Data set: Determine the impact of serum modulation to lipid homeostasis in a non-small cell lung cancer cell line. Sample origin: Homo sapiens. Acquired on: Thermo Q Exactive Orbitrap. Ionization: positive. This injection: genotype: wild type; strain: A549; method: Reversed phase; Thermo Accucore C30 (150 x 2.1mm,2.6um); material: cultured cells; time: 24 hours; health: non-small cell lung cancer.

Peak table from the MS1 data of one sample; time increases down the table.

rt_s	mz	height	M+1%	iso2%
1010	762.542	1.1e5	-	-
1011	699.591	4.2e5	35	-
1012	862.604	1.1e5	-	-
1012	695.578	8.0e5	38	81
1012	693.572	7.1e5	39	-
1012	792.552	4.2e5	-	-
1012	760.488	1.4e5	54	-
1013	738.506	9.6e5	41	-
1013	701.597	1.4e5	-	-
1014	741.516	7.3e5	42	-
1014	793.557	2.0e5	-	-
1015	698.541	8.1e5	-	-
1015	700.548	6.8e5	-	-
1015	628.527	1.1e5	-	-
1015	706.567	1.1e5	-	-
1015	703.558	5.7e5	-	-
1016	271.169	2.0e5	-	-
1016	699.545	9.5e5	-	-
1016	905.584	3.3e5	50	27
1016	705.565	2.9e5	-	-
1016	254.161	1.1e5	-	-
1017	261.087	2.9e5	-	-
1017	704.561	2.5e5	-	-
1017	722.568	2.3e5	-	-
1017	632.276	1.6e5	-	-
1017	649.303	1.5e5	-	-
1018	586.437	5.0e5	35	-
1018	662.510	1.2e5	-	-
1018	821.578	5.3e5	56	22
1018	750.543	1.1e5	-	-
1019	818.568	4.4e5	51	25
1019	891.300	3.2e5	40	-
1019	519.138	2.2e5	-	-
1019	874.272	1.5e5	-	-
1019	814.537	1.2e5	60	-
1020	714.504	2.0e5	-	-
1020	610.576	1.2e5	-	-
1020	640.586	4.0e5	48	-
1020	503.107	2.6e5	-	-
1021	717.515	2.3e5	-	-
